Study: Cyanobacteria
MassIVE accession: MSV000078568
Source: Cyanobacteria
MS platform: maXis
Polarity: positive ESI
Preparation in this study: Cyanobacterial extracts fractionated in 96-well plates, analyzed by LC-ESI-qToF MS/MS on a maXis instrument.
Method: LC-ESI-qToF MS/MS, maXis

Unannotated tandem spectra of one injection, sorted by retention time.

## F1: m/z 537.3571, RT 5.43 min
m/z 279.192 = 999, 280.194 = 183, 248.152 = 22, 281.198 = 22, 465.243 = 22, 199.092 = 19, 142.056 = 19, 331.176 = 19, 535.384 = 18, 247.160 = 14, 313.104 = 14, 215.087 = 13, 466.255 = 13, 346.072 = 12, 135.936 = 12, 303.142 = 12, 425.202 = 12, 141.051 = 12

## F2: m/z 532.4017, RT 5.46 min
m/z 279.192 = 999, 515.355 = 168, 516.357 = 91, 403.227 = 72, 280.193 = 65, 133.084 = 52, 165.088 = 31, 321.237 = 30, 247.153 = 22, 253.141 = 20, 451.207 = 19, 98.078 = 17, 342.118 = 17, 282.054 = 17, 404.240 = 17, 248.149 = 16, 254.154 = 16, 435.015 = 16

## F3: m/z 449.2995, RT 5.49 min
m/z 295.145 = 999, 425.220 = 981, 127.037 = 894, 313.167 = 859, 363.162 = 824, 401.171 = 824, 301.162 = 771, 387.203 = 771, 111.042 = 754, 266.933 = 754, 156.072 = 719, 194.060 = 719, 349.100 = 719, 244.202 = 701, 402.100 = 701, 323.232 = 684, 366.099 = 684, 102.962 = 649

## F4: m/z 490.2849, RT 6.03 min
m/z 313.270 = 999, 331.285 = 850, 487.882 = 508, 365.142 = 442, 383.167 = 425, 239.235 = 409, 485.799 = 403, 487.329 = 392, 206.166 = 342, 254.282 = 315, 331.682 = 303, 135.985 = 293, 414.933 = 293, 221.975 = 287, 411.216 = 287, 464.280 = 287, 377.852 = 282, 427.514 = 282

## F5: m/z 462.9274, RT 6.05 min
m/z 460.914 = 999, 257.948 = 673, 274.971 = 417, 259.947 = 371, 183.998 = 344, 221.967 = 299, 132.974 = 251, 460.271 = 236, 199.126 = 228, 255.950 = 178, 185.994 = 168, 275.976 = 158, 389.718 = 158, 428.931 = 158, 461.288 = 158, 158.982 = 138, 452.244 = 138, 184.111 = 136

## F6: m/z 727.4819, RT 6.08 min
m/z 325.038 = 999, 327.033 = 797, 723.505 = 772, 304.922 = 734, 199.131 = 721, 260.068 = 658, 314.176 = 645, 643.277 = 632, 464.820 = 620, 606.763 = 620, 311.259 = 607, 623.224 = 607, 214.134 = 544, 653.112 = 544, 135.113 = 518, 228.956 = 518, 433.041 = 518, 724.557 = 518

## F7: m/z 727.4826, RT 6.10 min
m/z 642.346 = 999, 458.306 = 932, 671.430 = 932, 392.870 = 866, 469.296 = 866, 641.353 = 866, 316.196 = 849, 320.254 = 799, 637.493 = 799, 244.124 = 782, 255.110 = 766, 319.041 = 766, 643.355 = 750, 287.957 = 733, 492.271 = 733, 495.132 = 733, 724.536 = 733, 150.198 = 699

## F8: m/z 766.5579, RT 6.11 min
m/z 503.221 = 999, 135.080 = 966, 337.115 = 916, 287.113 = 882, 537.743 = 866, 690.784 = 866, 361.198 = 849, 623.351 = 800, 226.944 = 783, 424.903 = 783, 359.216 = 750, 763.427 = 750, 750.597 = 733, 158.967 = 716, 436.100 = 716, 763.256 = 716, 147.087 = 700, 175.145 = 700

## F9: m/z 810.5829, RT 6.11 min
m/z 707.243 = 999, 127.146 = 861, 551.178 = 861, 705.688 = 827, 331.971 = 792, 148.081 = 775, 301.179 = 758, 171.102 = 723, 258.155 = 723, 291.236 = 723, 669.779 = 723, 344.954 = 706, 594.849 = 706, 631.162 = 706, 613.516 = 689, 618.862 = 689, 620.889 = 672, 515.316 = 655

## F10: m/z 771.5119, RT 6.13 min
m/z 227.128 = 999, 133.083 = 591, 767.523 = 560, 330.881 = 520, 226.949 = 500, 508.867 = 500, 727.790 = 489, 475.244 = 479, 694.042 = 479, 265.018 = 469, 297.900 = 469, 135.007 = 459, 285.241 = 459, 507.310 = 459, 699.406 = 459, 720.442 = 459, 723.383 = 459, 508.261 = 448

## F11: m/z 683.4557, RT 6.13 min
m/z 549.227 = 999, 598.242 = 898, 576.231 = 550, 555.124 = 532, 504.892 = 486, 557.321 = 486, 679.485 = 477, 120.097 = 459, 597.330 = 449, 155.076 = 431, 424.177 = 431, 462.813 = 422, 565.208 = 413, 184.102 = 403, 565.271 = 403, 613.354 = 403, 156.074 = 394, 84.061 = 385

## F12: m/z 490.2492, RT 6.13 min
m/z 403.142 = 999, 365.144 = 945, 431.051 = 892, 487.320 = 874, 456.276 = 803, 384.157 = 785, 318.040 = 767, 406.172 = 767, 423.235 = 767, 173.970 = 731, 379.820 = 713, 441.853 = 713, 369.136 = 696, 352.129 = 678, 285.103 = 660, 400.839 = 660, 211.113 = 642, 238.875 = 642

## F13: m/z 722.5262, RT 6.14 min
m/z 247.205 = 999, 121.067 = 448, 614.794 = 392, 221.145 = 319, 386.862 = 313, 659.208 = 313, 441.769 = 294, 133.085 = 288, 291.237 = 282, 313.213 = 276, 177.110 = 270, 306.274 = 257, 577.708 = 257, 220.929 = 251, 279.189 = 251, 450.298 = 251, 132.092 = 245, 392.121 = 239

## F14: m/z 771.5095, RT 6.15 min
m/z 767.542 = 999, 226.948 = 779, 370.097 = 433, 313.344 = 389, 121.063 = 382, 394.723 = 382, 585.210 = 374, 769.536 = 374, 686.231 = 367, 768.531 = 367, 271.138 = 353, 362.316 = 353, 769.935 = 353, 293.199 = 323, 559.034 = 323, 726.793 = 323, 733.763 = 323, 228.953 = 316

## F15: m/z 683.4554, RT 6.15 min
m/z 599.243 = 999, 565.200 = 605, 597.321 = 595, 133.088 = 565, 150.015 = 515, 549.211 = 494, 598.234 = 484, 303.148 = 474, 176.024 = 454, 265.138 = 454, 297.135 = 444, 331.176 = 444, 548.193 = 444, 681.381 = 434, 438.825 = 424, 617.221 = 424, 221.184 = 404, 598.331 = 404

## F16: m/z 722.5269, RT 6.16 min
m/z 705.479 = 999, 207.173 = 557, 706.459 = 519, 226.945 = 500, 118.042 = 490, 459.139 = 480, 641.382 = 471, 135.007 = 461, 302.172 = 442, 209.053 = 433, 242.925 = 433, 267.171 = 433, 129.983 = 413, 177.111 = 413, 395.206 = 413, 292.227 = 404, 601.324 = 404, 450.932 = 394

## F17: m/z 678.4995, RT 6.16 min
m/z 133.083 = 999, 364.202 = 610, 248.203 = 588, 618.467 = 555, 335.251 = 544, 247.213 = 510, 607.219 = 510, 637.273 = 510, 158.964 = 500, 273.210 = 488, 633.811 = 477, 163.071 = 466, 243.121 = 455, 405.079 = 455, 135.000 = 444, 607.783 = 444, 198.954 = 422, 131.081 = 411

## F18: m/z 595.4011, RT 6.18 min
m/z 526.186 = 999, 303.155 = 930, 320.255 = 930, 143.060 = 878, 353.929 = 861, 530.761 = 792, 302.141 = 775, 451.858 = 758, 304.109 = 741, 171.061 = 723, 183.102 = 723, 226.955 = 723, 371.159 = 689, 592.426 = 689, 552.811 = 672, 513.710 = 637, 531.871 = 637, 207.892 = 620

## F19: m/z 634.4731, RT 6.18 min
m/z 158.962 = 999, 226.946 = 860, 247.206 = 785, 491.297 = 731, 617.417 = 656, 430.915 = 634, 329.185 = 591, 289.249 = 559, 385.150 = 559, 419.824 = 526, 553.287 = 494, 213.110 = 473, 492.780 = 473, 320.159 = 451, 613.124 = 451, 259.141 = 441, 610.795 = 441, 133.083 = 430

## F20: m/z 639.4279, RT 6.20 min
m/z 553.295 = 999, 636.453 = 972, 375.191 = 761, 618.431 = 669, 287.154 = 614, 158.967 = 532, 282.952 = 523, 352.276 = 513, 363.234 = 486, 133.092 = 477, 171.071 = 449, 587.167 = 431, 637.324 = 431, 185.041 = 422, 226.958 = 422, 558.300 = 422, 272.181 = 412, 193.111 = 403

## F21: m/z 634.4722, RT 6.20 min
m/z 617.426 = 999, 133.084 = 720, 158.960 = 711, 553.293 = 609, 618.418 = 609, 220.938 = 516, 212.118 = 440, 569.311 = 423, 165.087 = 398, 397.191 = 398, 271.164 = 389, 297.169 = 389, 341.107 = 389, 335.247 = 381, 456.337 = 381, 191.102 = 355, 288.285 = 355, 301.138 = 355

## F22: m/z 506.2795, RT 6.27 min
m/z 192.100 = 999, 434.235 = 761, 448.299 = 754, 164.106 = 619, 166.084 = 516, 162.091 = 464, 193.106 = 458, 503.414 = 419, 468.203 = 413, 138.091 = 406, 136.110 = 367, 133.101 = 361, 446.838 = 335, 119.048 = 329, 320.131 = 329, 370.055 = 322, 142.060 = 316, 385.191 = 316

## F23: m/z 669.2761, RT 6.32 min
m/z 582.246 = 999, 667.229 = 628, 567.223 = 463, 553.241 = 411, 554.246 = 408, 568.233 = 397, 583.248 = 386, 539.224 = 382, 654.234 = 367, 505.203 = 342, 540.228 = 268, 533.194 = 246, 565.237 = 242, 566.252 = 220, 489.186 = 206, 550.217 = 206, 392.185 = 202, 549.202 = 198

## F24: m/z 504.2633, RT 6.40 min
m/z 381.186 = 999, 502.377 = 782, 485.345 = 765, 444.227 = 637, 422.245 = 532, 112.049 = 492, 243.117 = 451, 259.122 = 427, 358.791 = 427, 359.976 = 427, 447.802 = 427, 156.077 = 411, 442.339 = 403, 486.343 = 403, 135.083 = 387, 171.060 = 387, 228.120 = 387, 199.093 = 379

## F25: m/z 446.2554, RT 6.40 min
m/z 362.681 = 999, 402.887 = 770, 226.956 = 737, 313.006 = 721, 389.195 = 721, 243.941 = 671, 347.752 = 671, 401.179 = 671, 246.006 = 655, 119.085 = 639, 324.340 = 639, 411.224 = 639, 306.063 = 622, 412.937 = 622, 443.231 = 590, 414.216 = 573

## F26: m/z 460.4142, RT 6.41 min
m/z 199.097 = 999, 419.179 = 999, 184.997 = 732, 377.188 = 732, 98.033 = 703, 413.329 = 690, 306.923 = 676, 441.320 = 661, 162.104 = 633, 213.823 = 619, 372.168 = 619, 215.091 = 605, 311.199 = 591, 337.153 = 591, 379.135 = 591, 407.226 = 591, 417.397 = 591, 236.896 = 563

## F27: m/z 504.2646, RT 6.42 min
m/z 485.350 = 999, 502.374 = 698, 133.084 = 632, 359.205 = 578, 486.353 = 505, 455.246 = 494, 472.287 = 439, 362.185 = 361, 381.187 = 361, 445.231 = 355, 471.146 = 343, 191.117 = 337, 397.168 = 337, 142.063 = 331, 397.295 = 331, 361.227 = 325, 441.311 = 313, 289.179 = 301

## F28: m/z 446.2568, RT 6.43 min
m/z 137.099 = 999, 170.928 = 925, 207.096 = 907, 262.933 = 888, 276.044 = 832, 380.691 = 814, 313.025 = 777, 365.149 = 777, 395.239 = 758, 440.835 = 703, 313.172 = 685, 443.295 = 685, 171.032 = 666, 427.741 = 666, 444.297 = 592

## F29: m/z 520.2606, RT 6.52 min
m/z 518.373 = 999, 158.962 = 867, 129.061 = 854, 517.367 = 854, 412.823 = 775, 445.388 = 775, 395.218 = 723, 435.929 = 723, 398.815 = 710, 226.949 = 670, 237.120 = 670, 156.949 = 631, 419.299 = 631, 457.533 = 592, 312.141 = 578, 455.900 = 578, 487.762 = 578, 105.067 = 565

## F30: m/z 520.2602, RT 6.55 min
m/z 520.243 = 999

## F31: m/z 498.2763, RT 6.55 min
m/z 466.235 = 999, 468.232 = 528, 147.044 = 277, 155.026 = 257, 467.235 = 246, 164.070 = 157, 183.018 = 157, 146.059 = 130, 148.045 = 125, 378.213 = 118, 469.235 = 104, 185.018 = 98, 370.237 = 98, 149.056 = 96, 406.218 = 87, 134.109 = 81, 202.043 = 81, 424.216 = 81

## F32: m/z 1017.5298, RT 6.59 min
m/z 520.242 = 999, 522.240 = 363, 521.245 = 210, 523.244 = 134, 524.248 = 33, 520.708 = 24, 522.176 = 23, 954.063 = 23, 245.161 = 21, 956.758 = 21, 303.949 = 20, 513.616 = 20, 235.122 = 19, 521.517 = 19, 344.704 = 18, 927.757 = 18, 418.003 = 18, 918.837 = 18

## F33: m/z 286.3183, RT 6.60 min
m/z 284.324 = 999, 284.297 = 865, 224.902 = 585, 248.008 = 585, 265.157 = 585, 116.081 = 561, 268.291 = 548, 269.105 = 548, 220.940 = 536, 253.200 = 524, 195.140 = 512, 269.296 = 475, 129.129 = 463, 191.108 = 451

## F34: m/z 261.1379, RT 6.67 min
m/z 259.283 = 999, 258.277 = 657, 259.072 = 510, 240.966 = 459, 201.964 = 430, 191.034 = 394, 141.113 = 372, 122.066 = 350, 111.916 = 321, 149.044 = 321, 200.118 = 321, 214.945 = 321, 102.054 = 299, 204.887 = 299, 230.093 = 299, 218.931 = 292, 180.940 = 284, 218.870 = 284

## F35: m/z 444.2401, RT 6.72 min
m/z 441.258 = 999, 365.148 = 960, 441.764 = 791, 189.093 = 682, 358.130 = 584, 322.306 = 485, 439.217 = 485, 177.108 = 475, 128.957 = 465, 288.917 = 465, 442.196 = 465, 318.093 = 455, 432.879 = 445, 442.652 = 445, 442.267 = 435, 132.031 = 425, 179.145 = 425, 331.920 = 415

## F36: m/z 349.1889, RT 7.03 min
m/z 251.121 = 999, 150.875 = 964, 347.131 = 911, 218.181 = 894, 287.316 = 894, 307.260 = 859, 325.865 = 824, 290.927 = 806, 243.084 = 754, 346.714 = 719, 213.890 = 701, 306.115 = 701, 333.254 = 701, 240.880 = 683, 210.908 = 666, 347.259 = 666, 265.028 = 648, 269.172 = 648

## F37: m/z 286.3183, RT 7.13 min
m/z 284.328 = 999, 284.291 = 480, 220.931 = 245, 268.296 = 242, 102.064 = 172, 138.887 = 172, 260.113 = 166, 102.950 = 154, 204.882 = 151, 274.109 = 149, 145.072 = 143, 201.881 = 137, 246.912 = 137, 268.330 = 131, 241.887 = 128, 127.897 = 125, 219.138 = 125, 219.895 = 122

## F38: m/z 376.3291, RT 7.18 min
m/z 340.678 = 999, 336.854 = 913, 362.231 = 913, 336.675 = 878, 309.212 = 792, 279.198 = 775, 292.914 = 758, 129.053 = 740, 202.131 = 740, 374.244 = 740, 117.018 = 706, 312.011 = 689, 358.260 = 689, 288.917 = 672, 276.894 = 603

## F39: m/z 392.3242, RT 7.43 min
m/z 221.174 = 999, 374.307 = 500, 149.020 = 278, 178.116 = 260, 222.180 = 236, 220.164 = 221, 364.984 = 193, 94.032 = 186, 263.184 = 182, 250.172 = 175, 164.103 = 171, 166.081 = 168, 353.768 = 164, 362.695 = 161, 148.891 = 157, 236.161 = 153, 150.025 = 150, 206.157 = 150

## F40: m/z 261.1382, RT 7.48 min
m/z 259.279 = 999, 258.277 = 444, 259.079 = 409, 197.061 = 402, 234.107 = 395, 240.099 = 382, 134.995 = 326, 259.110 = 326, 149.920 = 319, 125.121 = 298, 237.908 = 298, 259.202 = 291, 160.078 = 284, 110.108 = 277, 217.098 = 277, 259.324 = 277, 177.013 = 270, 177.959 = 270

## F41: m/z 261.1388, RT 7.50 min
m/z 259.279 = 999, 259.080 = 777, 191.921 = 392, 135.929 = 372, 259.169 = 339, 151.080 = 333, 132.993 = 300, 169.974 = 300, 211.877 = 300, 258.277 = 294, 49.000 = 287, 259.116 = 287, 187.060 = 274, 201.161 = 274, 105.033 = 268, 140.072 = 255, 222.777 = 255, 259.205 = 248

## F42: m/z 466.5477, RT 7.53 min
m/z 298.100 = 999, 463.271 = 917, 99.112 = 901, 426.136 = 868, 313.084 = 835, 173.076 = 819, 214.254 = 803, 358.885 = 803, 254.155 = 786, 243.941 = 770, 463.782 = 770, 109.060 = 754, 327.923 = 754, 357.206 = 754, 373.825 = 754, 240.981 = 737, 413.167 = 737, 464.290 = 737

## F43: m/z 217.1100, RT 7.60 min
m/z 97.998 = 999, 215.127 = 746, 204.896 = 661, 155.092 = 647, 131.000 = 605, 144.143 = 577, 148.101 = 563, 212.205 = 535, 87.917 = 493, 143.087 = 493

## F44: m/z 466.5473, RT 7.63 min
m/z 464.772 = 999, 463.266 = 753, 463.293 = 736, 226.945 = 639, 372.096 = 639, 463.783 = 613, 320.883 = 500, 431.796 = 473, 464.272 = 473, 214.916 = 464, 140.060 = 455, 262.904 = 455, 343.195 = 455, 201.070 = 447, 248.881 = 438, 177.108 = 429, 298.100 = 412, 397.259 = 412

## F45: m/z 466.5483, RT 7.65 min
m/z 464.309 = 999, 463.789 = 585, 441.239 = 504, 150.040 = 477, 227.207 = 477, 346.180 = 477, 464.784 = 477, 224.061 = 459, 175.090 = 441, 364.833 = 441, 94.069 = 423, 225.129 = 423, 243.276 = 423, 448.168 = 423, 427.234 = 414, 441.686 = 414, 283.179 = 405, 368.064 = 387

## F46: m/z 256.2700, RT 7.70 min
m/z 167.915 = 999, 116.130 = 881, 196.073 = 881, 236.070 = 762, 149.903 = 677, 239.147 = 661, 241.000 = 661, 211.122 = 644, 214.111 = 644, 157.940 = 609

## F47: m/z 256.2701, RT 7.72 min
m/z 218.252 = 999, 213.922 = 963, 214.059 = 909, 240.278 = 909, 219.221 = 838, 236.042 = 838, 237.114 = 803, 201.149 = 785, 204.936 = 785, 238.132 = 785, 140.917 = 767, 157.963 = 713, 210.949 = 713, 116.105 = 678, 198.946 = 678, 219.197 = 624, 214.919 = 589

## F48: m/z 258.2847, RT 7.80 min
m/z 256.264 = 999, 197.142 = 869, 142.103 = 727, 207.099 = 714, 131.100 = 675, 174.020 = 675, 189.171 = 675, 202.986 = 662, 119.092 = 649, 111.099 = 636, 91.010 = 597, 129.093 = 597, 226.167 = 584, 77.082 = 571, 97.087 = 545, 239.070 = 545, 218.902 = 532, 89.059 = 519

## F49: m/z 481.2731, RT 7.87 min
m/z 479.230 = 999, 331.215 = 791, 421.221 = 735, 424.261 = 721, 284.181 = 666, 135.007 = 652, 292.164 = 652, 445.275 = 652, 311.175 = 624, 340.002 = 624, 281.904 = 610, 427.029 = 610, 420.220 = 596, 448.247 = 596, 246.935 = 582, 418.879 = 569, 259.113 = 541, 385.088 = 527

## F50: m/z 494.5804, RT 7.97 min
m/z 158.965 = 999, 226.946 = 977, 463.812 = 760, 288.924 = 738, 213.081 = 692, 356.916 = 613, 345.843 = 602, 309.187 = 568, 492.887 = 522, 339.055 = 511, 362.926 = 511, 161.024 = 500, 464.936 = 500, 187.158 = 488, 426.897 = 477, 491.298 = 477, 340.938 = 454, 400.896 = 454

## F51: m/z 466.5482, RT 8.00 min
m/z 242.278 = 999, 399.837 = 729, 214.251 = 681, 463.775 = 646, 242.231 = 623, 199.162 = 611, 250.107 = 611, 464.277 = 611, 214.919 = 599, 264.934 = 588, 147.063 = 564, 297.204 = 552, 337.251 = 540, 448.982 = 540, 463.292 = 540, 464.771 = 540, 418.081 = 505, 425.225 = 493

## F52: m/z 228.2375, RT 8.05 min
m/z 145.928 = 999, 128.946 = 846, 186.956 = 801, 117.937 = 594, 143.960 = 513, 152.970 = 513, 213.125 = 477, 185.190 = 468, 107.091 = 432, 98.096 = 423, 203.123 = 414, 191.935 = 405, 225.088 = 405, 100.955 = 387, 157.945 = 387, 210.222 = 387, 212.228 = 387, 158.964 = 360

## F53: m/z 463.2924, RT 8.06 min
m/z 288.922 = 999, 270.140 = 961, 460.924 = 942, 327.946 = 884, 433.726 = 865, 433.337 = 826, 158.968 = 807, 173.072 = 807, 279.194 = 807, 123.117 = 788, 417.866 = 788, 430.070 = 788, 129.986 = 769, 242.288 = 769, 461.361 = 769, 460.211 = 749, 442.190 = 730, 337.201 = 692

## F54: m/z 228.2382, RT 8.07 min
m/z 145.929 = 999, 186.956 = 550, 163.939 = 309, 80.972 = 249, 215.109 = 237, 141.935 = 229, 142.966 = 225, 124.122 = 221, 168.853 = 209, 175.115 = 201, 185.128 = 201, 158.965 = 189, 186.985 = 185, 212.092 = 181, 188.121 = 177, 166.888 = 169, 210.221 = 169, 114.958 = 160

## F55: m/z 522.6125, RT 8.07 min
m/z 456.428 = 999, 195.002 = 846, 444.340 = 846, 498.489 = 829, 344.672 = 812, 518.333 = 812, 422.206 = 796, 389.255 = 745, 437.003 = 728, 519.357 = 711, 119.011 = 660, 270.320 = 643, 519.026 = 643, 271.313 = 626, 138.967 = 610, 327.935 = 610, 520.551 = 610, 389.075 = 593

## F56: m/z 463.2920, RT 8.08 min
m/z 463.289 = 999, 266.122 = 666, 158.955 = 613, 405.678 = 599, 394.931 = 573, 255.953 = 546, 398.121 = 546, 228.954 = 533, 362.879 = 533, 144.077 = 519, 392.991 = 506, 391.832 = 480, 425.234 = 480, 394.197 = 466, 461.293 = 360

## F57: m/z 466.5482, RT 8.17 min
m/z 463.279 = 999, 327.931 = 988, 188.099 = 603, 424.146 = 541, 353.896 = 531, 448.439 = 531, 364.305 = 510, 254.901 = 489, 299.239 = 489, 464.284 = 489, 265.962 = 458, 235.899 = 447, 207.119 = 437, 436.852 = 437, 384.245 = 427, 463.436 = 427, 463.767 = 416, 226.955 = 406

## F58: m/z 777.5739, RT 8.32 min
m/z 521.303 = 999, 497.306 = 943, 498.313 = 695, 226.947 = 289, 313.267 = 282, 476.320 = 222, 131.075 = 210, 243.081 = 210, 699.309 = 210, 494.046 = 203, 133.982 = 195, 775.437 = 195, 632.922 = 192, 504.953 = 188, 522.303 = 188, 757.411 = 184, 574.875 = 180, 221.193 = 177

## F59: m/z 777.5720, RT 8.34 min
m/z 497.307 = 999, 521.302 = 531, 498.310 = 405, 522.300 = 311, 226.950 = 304, 430.911 = 283, 499.308 = 224, 369.230 = 196, 337.269 = 189, 201.085 = 185, 313.271 = 171, 775.029 = 171, 203.088 = 168, 106.947 = 164, 220.948 = 161, 243.087 = 161, 109.100 = 157, 227.952 = 157

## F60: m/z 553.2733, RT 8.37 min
m/z 551.353 = 999, 419.176 = 702, 533.180 = 492, 433.675 = 470, 358.150 = 340, 265.128 = 333, 485.105 = 333, 417.007 = 319, 551.241 = 319, 370.902 = 304, 535.462 = 304, 226.946 = 297, 539.037 = 297, 551.659 = 297, 161.117 = 290, 403.199 = 290, 524.694 = 290, 227.201 = 282

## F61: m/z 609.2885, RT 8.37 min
m/z 531.239 = 999, 535.214 = 806, 559.232 = 795, 485.210 = 741, 551.248 = 666, 543.218 = 602, 550.252 = 591, 476.218 = 580, 477.230 = 580, 486.193 = 569, 435.663 = 516, 200.954 = 505, 487.211 = 494, 549.237 = 483, 568.812 = 483, 305.022 = 473, 607.249 = 473, 78.874 = 462

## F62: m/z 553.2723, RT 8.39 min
m/z 551.351 = 999, 419.182 = 257, 483.739 = 237, 419.030 = 218, 519.846 = 190, 119.083 = 187, 465.245 = 183, 528.902 = 183, 551.640 = 183, 295.299 = 175, 458.317 = 175, 235.150 = 171, 282.948 = 167, 355.061 = 167, 486.843 = 163, 550.638 = 163, 216.934 = 159, 405.160 = 159

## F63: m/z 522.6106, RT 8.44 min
m/z 520.583 = 999, 183.067 = 865, 388.862 = 850, 481.702 = 820, 381.725 = 775, 489.319 = 716, 177.110 = 641, 481.811 = 641, 362.965 = 626, 242.929 = 611, 476.509 = 611, 484.953 = 611, 500.811 = 611, 455.845 = 581, 518.575 = 581, 429.900 = 567, 389.259 = 552, 507.370 = 552

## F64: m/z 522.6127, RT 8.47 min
m/z 520.565 = 999, 226.954 = 724, 459.272 = 703, 503.295 = 551, 270.323 = 530, 386.859 = 489, 397.759 = 469, 177.111 = 448, 456.253 = 448, 506.443 = 438, 180.178 = 428, 203.046 = 428, 460.232 = 418, 243.115 = 408, 396.300 = 408, 408.890 = 408, 420.988 = 408, 464.508 = 398

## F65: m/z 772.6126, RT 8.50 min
m/z 521.302 = 999, 313.272 = 864, 497.305 = 734, 337.276 = 704, 226.948 = 348, 239.230 = 343, 243.082 = 299, 498.305 = 294, 575.498 = 294, 291.685 = 285, 188.015 = 280, 521.786 = 280, 576.514 = 256, 368.878 = 251, 183.064 = 246, 367.236 = 246, 673.266 = 246, 127.032 = 232

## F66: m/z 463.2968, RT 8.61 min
m/z 194.077 = 999, 242.282 = 826, 389.219 = 826, 123.110 = 724, 242.975 = 724, 276.119 = 706, 301.221 = 706, 337.196 = 706, 382.226 = 706, 391.200 = 654, 432.710 = 654, 361.230 = 637, 461.223 = 637, 242.926 = 620, 400.195 = 620

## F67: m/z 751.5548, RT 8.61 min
m/z 313.272 = 999, 575.499 = 183, 314.279 = 179, 337.267 = 164, 285.238 = 119, 749.424 = 119, 124.124 = 115, 149.132 = 111, 690.791 = 107, 158.965 = 100, 191.144 = 98, 257.191 = 98, 418.793 = 94, 145.045 = 92, 159.970 = 92, 226.954 = 92, 133.122 = 89, 179.178 = 89

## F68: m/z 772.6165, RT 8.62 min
m/z 313.272 = 999, 521.309 = 606, 497.307 = 513, 337.274 = 340, 338.273 = 277, 226.949 = 234, 575.505 = 234, 158.966 = 196, 522.319 = 176, 314.272 = 159, 577.495 = 148, 498.955 = 131, 201.164 = 121, 419.841 = 118, 767.709 = 116, 759.970 = 113, 245.223 = 111, 638.838 = 111

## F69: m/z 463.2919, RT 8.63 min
m/z 389.718 = 999, 257.951 = 980, 315.236 = 941, 242.278 = 922, 316.807 = 903, 361.144 = 788, 361.715 = 788, 199.170 = 769, 226.949 = 769, 325.265 = 769, 399.487 = 749, 238.861 = 730, 219.094 = 691, 461.315 = 615

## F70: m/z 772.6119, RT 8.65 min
m/z 313.270 = 999, 497.304 = 545, 337.268 = 541, 314.274 = 358, 338.275 = 314, 521.303 = 298, 576.509 = 270, 575.503 = 202, 577.510 = 172, 430.914 = 160, 498.310 = 137, 498.904 = 135, 411.878 = 131, 175.069 = 126, 226.948 = 126, 476.274 = 124, 313.183 = 115, 332.288 = 112

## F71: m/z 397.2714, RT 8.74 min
m/z 319.194 = 999, 337.204 = 459, 295.192 = 306, 338.212 = 266, 293.196 = 226, 296.195 = 215, 143.997 = 212, 320.202 = 212, 353.196 = 204, 183.061 = 182, 389.769 = 179, 110.012 = 175, 128.885 = 175, 275.056 = 175, 313.204 = 175, 395.206 = 175, 175.014 = 171, 193.163 = 171

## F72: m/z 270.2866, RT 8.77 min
m/z 195.121 = 999, 211.223 = 960, 213.093 = 864, 109.098 = 787, 232.205 = 768, 183.067 = 749, 251.197 = 749, 235.135 = 710

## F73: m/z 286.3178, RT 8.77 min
m/z 220.933 = 999, 217.063 = 806, 243.180 = 789, 283.758 = 789, 199.148 = 684, 284.291 = 613

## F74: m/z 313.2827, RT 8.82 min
m/z 311.252 = 999, 311.214 = 869, 270.276 = 849, 271.278 = 779, 257.247 = 599, 239.242 = 589, 311.184 = 559, 120.893 = 539, 242.247 = 539, 111.118 = 449, 141.125 = 449, 239.221 = 449, 203.040 = 429, 311.031 = 429, 107.974 = 419, 226.949 = 419, 296.265 = 419, 109.100 = 409
